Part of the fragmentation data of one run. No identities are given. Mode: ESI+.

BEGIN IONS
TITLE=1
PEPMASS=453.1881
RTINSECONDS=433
104.0957 11
276.9900 11
279.0357 14
309.1102 12
323.9469 12
349.9413 10
369.0563 13
397.0222 12
412.2195 15
453.1844 100
END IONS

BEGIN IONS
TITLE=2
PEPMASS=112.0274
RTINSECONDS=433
97.0328 13
112.0296 100
END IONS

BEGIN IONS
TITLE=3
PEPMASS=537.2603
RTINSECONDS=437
119.0850 100
120.0887 8
123.0556 79
129.0554 5
133.0661 5
135.0793 47
147.0637 5
281.1335 11
415.2148 63
416.2130 22
END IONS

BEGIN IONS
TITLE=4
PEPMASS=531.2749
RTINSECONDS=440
118.0861 4
119.0854 100
120.0892 8
133.0651 11
135.0802 5
263.1284 13
397.2022 6
411.1810 4
531.2744 28
END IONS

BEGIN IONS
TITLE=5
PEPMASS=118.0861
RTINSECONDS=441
79.0571 6
118.0862 100
END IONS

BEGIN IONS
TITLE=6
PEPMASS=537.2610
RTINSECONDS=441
119.0851 82
120.0883 10
123.0559 72
135.0801 21
184.0739 8
281.1364 14
282.1387 5
415.2117 100
416.2179 23
537.2538 4
END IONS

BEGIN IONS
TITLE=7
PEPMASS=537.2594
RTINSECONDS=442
119.0855 69
120.0889 7
123.0553 79
126.0540 4
135.0789 22
184.0760 5
281.1381 16
415.2120 100
416.2149 27
END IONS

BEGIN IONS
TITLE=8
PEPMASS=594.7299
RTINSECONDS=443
179.1234 29
188.0918 53
261.0318 30
437.1794 57
479.1881 53
497.1967 69
513.7057 44
514.1949 65
585.7298 64
594.7257 100
END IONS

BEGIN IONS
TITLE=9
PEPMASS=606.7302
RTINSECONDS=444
145.0455 14
201.0102 10
385.2783 11
503.1855 20
521.1967 17
525.6962 22
526.2115 9
526.7134 10
549.5033 8
606.7288 100
END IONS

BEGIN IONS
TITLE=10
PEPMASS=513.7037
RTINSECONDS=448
95.0855 7
152.0756 9
287.9926 7
321.0519 7
432.6788 9
480.6884 7
497.2001 21
504.6959 20
511.3652 7
513.7042 100
END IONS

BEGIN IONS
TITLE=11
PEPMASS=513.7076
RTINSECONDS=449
119.0826 13
131.0886 12
188.0885 18
274.9864 13
343.1913 13
424.1586 13
427.1260 13
497.1981 24
504.7035 20
513.7075 100
END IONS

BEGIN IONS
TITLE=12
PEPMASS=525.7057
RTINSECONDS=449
91.0535 10
145.0508 12
188.0937 21
444.6797 14
493.1881 11
503.1879 18
516.6947 28
517.1964 27
521.1964 17
525.7049 100
END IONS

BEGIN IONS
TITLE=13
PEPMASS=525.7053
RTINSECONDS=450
86.0602 9
172.9524 7
275.9987 6
367.1953 8
503.1867 15
516.7008 25
517.1980 13
517.7068 6
522.3809 5
525.7062 100
END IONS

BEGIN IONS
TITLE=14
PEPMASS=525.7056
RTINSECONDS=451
184.0687 24
306.0216 19
322.1359 20
415.0291 18
444.6772 18
503.1845 43
516.7047 59
517.1992 33
517.7051 31
525.7044 100
END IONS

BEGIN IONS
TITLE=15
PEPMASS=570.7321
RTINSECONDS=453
163.9954 11
228.9772 12
250.0435 12
311.2551 21
313.2810 22
437.1600 13
489.7052 25
532.3300 11
561.7188 21
570.7361 100
END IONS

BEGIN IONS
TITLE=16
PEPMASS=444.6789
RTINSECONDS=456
121.1016 8
152.0772 8
188.0898 11
264.0052 7
306.0076 9
367.1965 15
394.6691 8
435.6738 15
442.3410 8
444.6790 100
END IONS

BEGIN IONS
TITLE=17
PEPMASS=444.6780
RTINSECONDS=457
81.0722 11
119.0858 6
188.0950 11
197.9920 6
206.1046 8
210.9685 9
240.0022 10
415.0421 6
435.6676 11
444.6785 100
END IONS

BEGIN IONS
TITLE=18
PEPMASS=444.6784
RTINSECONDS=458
86.0607 9
136.9335 11
190.9637 10
240.0004 8
296.0279 8
367.1910 12
429.1242 8
435.6678 23
436.1783 10
444.6798 100
END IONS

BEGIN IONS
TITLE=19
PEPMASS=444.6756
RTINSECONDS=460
86.0628 11
91.0557 13
140.0668 9
192.9634 13
214.0761 11
228.9823 11
319.0434 9
363.1377 9
414.6727 14
444.6778 100
END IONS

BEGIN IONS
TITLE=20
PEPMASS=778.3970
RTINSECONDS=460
220.0341 8
313.2739 100
314.2776 9
437.1984 10
466.1302 6
532.3010 6
742.3730 8
760.3928 7
761.3871 6
778.3997 45
END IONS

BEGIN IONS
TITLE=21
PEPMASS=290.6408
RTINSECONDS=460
104.1062 35
105.0730 48
136.9332 38
162.9465 35
184.0746 100
216.9816 39
225.9850 36
241.0680 30
249.1222 32
275.1098 29
END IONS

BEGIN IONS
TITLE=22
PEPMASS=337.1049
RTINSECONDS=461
139.0323 18
171.0631 7
192.9645 11
195.1261 10
234.9074 9
282.1444 8
291.1435 11
291.1728 11
315.1448 8
337.1056 100
END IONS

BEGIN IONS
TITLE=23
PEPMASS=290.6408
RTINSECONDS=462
118.9211 64
121.0639 67
135.0787 62
149.0081 69
173.9010 71
210.9747 62
211.0570 100
217.0809 74
240.0304 64
289.0893 83
END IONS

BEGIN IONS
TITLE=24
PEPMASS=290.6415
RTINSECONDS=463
136.9341 76
174.0296 94
178.0421 88
180.9596 58
184.0782 76
203.0237 67
210.9718 67
231.1008 94
240.0994 73
253.1519 100
END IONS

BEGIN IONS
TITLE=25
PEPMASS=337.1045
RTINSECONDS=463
85.1027 7
149.1060 8
183.1219 8
184.0758 7
251.0472 9
254.1395 7
291.1458 13
301.2159 15
304.9373 9
337.1073 100
END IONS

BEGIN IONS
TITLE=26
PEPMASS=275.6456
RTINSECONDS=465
126.0335 74
165.0248 64
167.0252 70
179.9479 72
184.0748 90
232.9524 72
240.1050 80
256.0042 100
258.1180 66
266.1253 90
END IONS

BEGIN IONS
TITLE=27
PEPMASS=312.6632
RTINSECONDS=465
118.9211 33
149.0620 47
184.0770 40
198.9621 23
239.0450 29
253.1496 24
254.9987 23
267.1384 58
276.1491 100
296.2910 37
END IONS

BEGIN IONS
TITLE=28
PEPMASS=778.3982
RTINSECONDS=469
152.0708 15
188.0917 14
313.2743 83
314.2783 10
514.2909 10
532.3057 60
533.3060 21
562.3091 9
760.3878 15
778.3976 100
END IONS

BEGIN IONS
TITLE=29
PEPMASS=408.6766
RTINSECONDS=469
154.9388 10
172.9504 11
184.0740 9
188.0949 11
239.9981 12
258.0001 9
386.2227 9
399.6700 25
400.6768 11
408.6773 100
END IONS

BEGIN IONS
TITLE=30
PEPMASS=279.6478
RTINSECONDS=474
104.1049 32
124.9966 25
154.9410 49
181.0283 28
184.0747 100
193.0502 22
198.9712 48
240.1015 100
260.0492 18
264.9368 19
END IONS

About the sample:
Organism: Mus musculus
Mass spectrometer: maXis
Treatment: poly I:C, Streptococcus
Material: fetal liver
Title: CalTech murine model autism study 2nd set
